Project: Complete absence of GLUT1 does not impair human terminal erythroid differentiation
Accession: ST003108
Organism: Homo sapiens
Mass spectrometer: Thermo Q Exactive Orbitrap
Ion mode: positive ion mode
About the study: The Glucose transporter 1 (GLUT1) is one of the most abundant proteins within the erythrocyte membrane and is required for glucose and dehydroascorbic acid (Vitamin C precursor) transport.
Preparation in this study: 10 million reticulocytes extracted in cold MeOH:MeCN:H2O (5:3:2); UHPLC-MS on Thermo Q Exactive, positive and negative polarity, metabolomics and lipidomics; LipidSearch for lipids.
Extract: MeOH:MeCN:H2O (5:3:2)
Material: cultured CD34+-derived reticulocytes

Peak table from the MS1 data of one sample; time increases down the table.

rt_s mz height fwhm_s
102 151.0965 1.1e5 4
102 170.0812 1.1e5 2
102 464.5162 1.0e5 1
102 175.0965 8.4e4 3
102 99.0142 5.8e4 4
102 88.0049 5.5e4 17
102 150.1278 3.3e4 3
102 143.0704 2.2e4 15
102 518.1780 2.6e5 2
102 308.0908 2.6e5 2
102 177.1121 2.6e5 3
102 432.1796 2.4e5 2
102 176.0740 2.4e5 2
102 231.1703 1.9e5 2
102 367.1498 1.8e5 2
102 450.1901 1.1e5 2
102 438.1902 1.0e5 2
102 140.0682 9.9e4 6
102 73.5327 8.0e4 10
102 452.2058 7.7e4 3
102 200.0917 7.6e4 2
102 122.0967 7.3e4 2
102 295.1651 7.0e4 2
102 157.0835 6.8e4 3
102 111.9688 5.6e4 53
102 111.0445 5.5e4 3
102 130.0653 3.4e4 3
102 142.0863 2.9e4 3
102 126.9677 2.5e4 10
102 183.1017 2.1e5 2
102 517.2011 1.9e5 1
102 152.0706 8.8e4 2
102 227.0887 8.5e4 2
102 157.0861 7.8e4 2
102 197.0782 6.4e4 2
102 199.0940 6.3e4 2
102 420.1793 6.2e4 2
102 180.1019 5.6e4 2
102 226.0711 5.1e4 2
102 90.0091 4.2e4 7
102 254.1960 3.1e4 2
102 165.9830 3.1e4 4
102 83.0499 2.6e4 3
102 151.0353 2.6e4 55
102 182.0815 2.5e4 5
102 199.9877 2.5e4 15
102 169.9773 2.0e4 5
103 659.9789 2.5e5 1
103 660.0560 1.8e5 1
103 380.2559 1.7e5 4
103 146.0601 1.6e5 2
103 660.1325 1.3e5 1
103 140.0707 1.0e5 2
103 100.0762 9.3e4 35
103 144.0808 9.0e4 2
103 151.0242 5.6e4 2
103 464.2062 4.4e4 2
103 88.5098 4.1e4 14
103 159.1018 3.1e4 2
103 113.0965 2.9e4 3
103 112.0761 2.8e4 3
103 357.2139 2.7e5 2
103 209.1384 2.3e5 3
103 695.1042 1.9e5 1
103 85.0656 1.5e5 2
103 84.0815 1.4e5 57
103 687.8515 1.3e5 1
103 99.0811 1.2e5 2
103 80.0503 9.4e4 4
103 618.0934 8.4e4 1
103 143.1068 7.9e4 2
103 144.0656 7.6e4 10
103 245.1860 6.0e4 1
103 139.0754 5.3e4 14
103 135.1017 5.2e4 4
103 168.0656 4.3e4 3
103 478.1855 4.1e4 2
103 100.0637 3.9e4 3
103 83.5366 2.8e4 54
103 137.0593 2.4e4 2
103 138.9954 2.1e4 4
104 476.3066 2.1e5 1
104 488.2040 1.3e5 2
104 253.1645 1.3e5 2
104 199.0753 7.0e4 69
104 156.1020 4.8e4 4
104 197.1279 4.6e4 5
104 441.1438 4.3e4 2
104 239.0889 2.1e4 4
104 166.0500 2.2e5 2
104 113.0602 2.0e5 2
104 480.2011 1.9e5 2
104 138.0551 1.9e5 2
104 171.1012 4.5e4 6
104 265.1183 1.9e5 1
104 658.6114 1.4e5 2
104 688.5020 1.3e5 2
104 631.1695 1.3e5 1
104 688.4569 1.1e5 2
105 684.7830 2.2e5 1
105 721.3354 2.1e5 1
105 688.5923 1.4e5 2
105 684.2820 1.4e5 1
105 658.5671 1.3e5 2
105 631.2118 1.3e5 2
105 721.2400 1.3e5 2
105 721.1446 1.1e5 2
105 436.2113 1.0e5 2
105 622.1664 9.5e4 1
105 721.3823 9.4e4 2
105 658.7410 7.8e4 2
105 658.8285 7.8e4 2
105 658.4817 6.0e4 2
105 183.1017 2.8e5 3
105 159.0837 1.9e5 4
105 308.1717 1.6e5 2
105 721.1922 1.5e5 2
105 223.0940 1.4e5 2
105 171.1380 1.3e5 2
105 91.0397 1.2e5 2
105 117.0914 1.2e5 2
105 797.2115 1.2e5 2
105 142.1228 1.2e5 2
105 484.1725 1.1e5 1
105 757.3512 1.1e5 1
105 188.1281 1.0e5 2
105 230.0960 9.1e4 2
105 198.0761 6.8e4 5
105 721.4783 6.7e4 2
105 189.1486 4.5e4 2
105 459.2565 4.3e4 2
105 208.0593 4.2e4 2
105 303.1778 4.2e4 2
106 213.1096 2.8e5 2
106 363.2375 1.4e5 3
106 229.1436 1.2e5 2
106 797.0043 8.8e4 2
106 273.1323 5.1e4 2
106 135.0805 4.7e4 11
106 239.1753 4.1e4 2
106 544.1962 3.5e4 2
106 191.1278 2.9e4 3
106 181.0864 2.9e4 8
106 83.0863 2.1e5 3
106 223.1416 1.8e5 1
106 153.0910 1.7e5 7
106 374.1708 1.7e5 2
106 113.1077 1.4e5 1
106 118.0322 1.4e5 3
106 102.0919 1.3e5 3
106 259.1515 1.2e5 1
106 274.2011 8.3e4 2
106 237.1696 8.2e4 1
106 95.0498 8.0e4 2
106 243.1218 6.7e4 4
106 229.1069 6.0e4 2
106 269.1005 3.5e4 2
106 841.2780 3.3e4 4
106 79.0220 2.7e4 4
106 199.9878 2.5e4 4
106 169.1223 2.7e5 3
106 90.5265 2.1e5 5
106 213.1418 2.1e5 2
106 281.1746 1.6e5 1
106 81.5214 1.5e5 9
106 227.1252 1.4e5 2
106 229.2274 1.3e5 1
106 286.2011 1.1e5 1
106 154.0863 1.0e5 3
106 345.2269 9.9e4 2
106 169.0860 9.6e4 5
106 111.1172 9.1e4 1
106 209.0782 7.3e4 3
106 291.1952 6.4e4 2
106 855.3492 5.9e4 2
106 231.1047 5.1e4 3
106 855.2241 5.0e4 1
106 116.1073 4.9e4 7
106 319.1287 4.5e4 2
106 325.1620 4.2e4 3
106 299.1474 3.6e4 5
106 327.2163 3.5e4 2
106 185.0809 3.1e4 3
106 88.0764 2.9e4 13
106 202.1258 2.5e4 3
106 187.0965 2.3e4 5
107 184.1696 2.6e5 1
107 309.2145 1.9e5 1
107 355.0627 1.5e5 2
107 107.0860 1.4e5 8
107 584.2636 9.4e4 3
107 110.5222 8.4e4 3
107 301.1181 8.4e4 2
107 285.1307 8.4e4 2
107 136.0757 7.0e4 2
107 125.0599 6.4e4 5
107 257.1675 6.0e4 3
107 255.1200 5.9e4 3
107 97.1017 5.2e4 5
107 99.0142 4.4e4 6
107 302.1020 4.3e4 2
107 209.1154 4.1e4 4
107 98.0718 3.5e4 10
107 151.0353 3.1e4 5
107 116.9623 2.3e4 5
107 121.0651 2.0e4 3
107 114.9648 1.9e4 3
107 212.0917 2.7e5 2
107 124.0759 1.5e5 2
107 161.0961 1.3e5 2
107 217.1546 1.2e5 1
107 143.1067 1.0e5 5
107 184.1332 9.6e4 1
107 123.0406 5.2e4 7
107 277.1796 3.5e4 2
107 126.0915 3.1e4 2
107 89.0026 2.5e4 7
107 469.1231 2.3e4 2
107 257.1362 2.1e4 3
107 119.0898 2.0e4 6
108 194.1149 2.7e5 2
108 172.1331 2.5e5 2
108 357.1700 3.8e4 2
108 155.0702 1.9e5 2
108 239.1251 6.1e4 5
108 151.0754 5.3e4 4
108 185.1536 3.0e4 11
108 95.0445 2.7e4 7
108 101.0117 2.5e4 3
108 167.0128 2.5e4 5
109 182.0811 2.1e5 1
109 102.0344 2.0e5 6
109 94.0457 2.0e5 7
109 172.9563 1.4e5 11
109 98.0141 1.2e5 9
109 181.1222 8.7e4 8
109 117.0913 8.5e4 2
109 141.0910 7.6e4 11
109 101.5092 6.9e4 9
109 267.1200 6.8e4 5
109 181.0830 6.3e4 2
109 97.5149 5.5e4 8
109 224.1280 4.5e4 7
109 174.9534 4.0e4 11
109 199.0967 3.9e4 6
109 125.9643 3.6e4 7
109 317.1932 3.3e4 2
109 93.0705 3.3e4 16
109 255.0583 2.4e4 5
109 169.9773 2.2e4 11
109 223.1803 2.2e4 3
109 110.5189 2.0e4 2
109 217.1797 1.9e4 2
109 120.0114 1.8e5 2
109 95.0861 1.7e5 4
109 171.1015 1.6e5 4
109 116.9722 1.3e5 9
109 100.0144 7.5e4 10
109 271.1515 7.4e4 2
109 239.1069 6.8e4 2
109 211.0937 6.7e4 3
109 138.9800 5.8e4 9
109 295.1514 4.7e4 6
109 281.1357 4.5e4 5
109 173.0783 4.4e4 2
109 165.9829 4.3e4 10
109 100.0125 3.4e4 15
109 283.1519 2.9e4 8
109 119.0139 2.7e4 6
109 249.1096 2.6e4 6
109 168.1100 2.5e4 5
109 112.1125 2.4e4 5
109 91.0580 2.3e4 6
109 145.1012 2.0e4 2
109 231.1589 2.0e4 2
109 81.0706 1.8e5 2
109 216.1593 1.6e5 1
109 255.1563 1.3e5 2
109 135.1168 1.1e5 8
109 170.1538 1.1e5 2
109 215.1640 7.3e4 3
109 253.1058 4.6e4 2
109 222.0759 4.6e4 2
109 441.2455 4.6e4 3
109 304.2114 2.8e4 2
110 188.2008 1.1e5 2
110 110.5221 1.1e5 7
110 269.1356 9.1e4 2
110 179.1429 9.1e4 2
110 191.1066 5.5e4 3
110 209.1169 5.5e4 3
110 199.1330 4.9e4 7
110 130.5217 4.4e4 9
110 83.0499 3.8e4 4
110 332.2426 3.4e4 2
110 155.9935 2.3e4 6
110 125.0963 1.7e5 6
110 182.9851 1.5e5 11
110 251.1639 1.3e5 3
110 186.9809 1.2e5 8
110 133.9302 1.1e5 9
110 309.1669 1.1e5 3
110 225.0427 1.1e5 2
110 112.5199 9.3e4 4
110 109.0228 7.8e4 11
110 291.1950 7.0e4 2
110 140.9956 6.7e4 8
110 339.1410 6.0e4 2
110 333.1440 3.6e4 2
110 248.0587 3.5e4 2
110 128.9630 3.4e4 8
110 153.0546 3.4e4 5
110 118.9676 3.1e4 8
110 140.9616 2.8e4 8
110 119.9573 2.6e4 7
110 101.0120 2.6e4 3
110 128.1071 2.2e4 3
110 137.9228 2.1e4 2
110 161.9695 2.1e4 4
110 131.0856 2.0e4 8
111 191.0708 2.5e5 2
111 174.0401 1.7e5 2
111 192.0505 1.7e5 2
111 193.0832 1.3e5 2
111 143.9590 1.2e5 9
111 89.0090 1.1e5 10
111 199.1691 1.1e5 5
111 133.0136 1.1e5 2
111 98.9618 1.0e5 7
111 165.0910 1.0e5 4
111 168.0550 9.5e4 2
111 380.2789 8.4e4 2
111 75.0270 8.2e4 2
111 78.9997 7.8e4 8
111 186.1487 7.8e4 2
111 84.0645 6.4e4 13
111 68.9944 6.1e4 13
111 288.2165 5.8e4 4
111 169.0346 5.3e4 2
111 145.9544 4.6e4 9
111 184.1695 3.5e4 2
111 91.0069 3.0e4 9
111 167.9984 2.2e4 6
111 174.9567 2.1e5 8
111 73.0477 1.9e5 7
111 165.9909 1.2e5 7
111 240.0864 1.0e5 2
111 184.0580 9.7e4 10
111 143.9809 7.2e4 7
111 69.9945 7.1e4 10
111 153.9933 6.4e4 9
111 208.1306 5.9e4 3
111 310.1988 5.6e4 2
111 209.0128 4.3e4 7
111 108.5180 3.7e4 10
111 79.9974 3.4e4 8
111 125.9724 3.2e4 7
111 152.9948 3.1e4 10
111 124.9646 2.8e4 9
111 135.9275 2.2e4 6
111 229.1796 2.1e4 3
111 171.9593 2.0e4 5
111 92.0375 1.7e4 6
111 331.2087 2.8e5 2
111 615.1793 2.5e5 2
111 117.9598 2.5e5 9
111 195.0988 2.4e5 2
111 337.2457 2.0e5 2
111 109.5220 1.9e5 10
111 121.1014 1.4e5 9
111 212.2007 1.4e5 2
111 165.0546 1.2e5 2
111 112.9671 1.2e5 9
111 111.5194 9.6e4 10
111 176.9526 9.0e4 8
111 140.9512 8.2e4 10
111 193.1223 7.6e4 10
111 209.1167 5.4e4 5
111 92.5040 5.3e4 8
111 91.0092 5.3e4 8
111 123.0442 4.7e4 6
111 280.1895 4.5e4 3
111 90.9773 4.3e4 9
111 331.1285 4.3e4 2
111 201.1120 4.2e4 2
111 184.0967 4.1e4 2
111 90.0091 4.0e4 7
111 195.9934 3.9e4 11
111 183.0098 3.7e4 7
111 119.0858 3.5e4 9
111 137.0597 3.3e4 2
111 142.9911 3.1e4 7
111 133.9747 2.8e4 14
111 142.1225 2.7e4 3
111 142.9836 2.6e4 7
111 92.0068 2.6e4 3
111 91.0549 2.5e4 8
111 160.9836 2.3e4 7
111 140.9754 2.0e4 4
111 213.9828 1.8e4 5
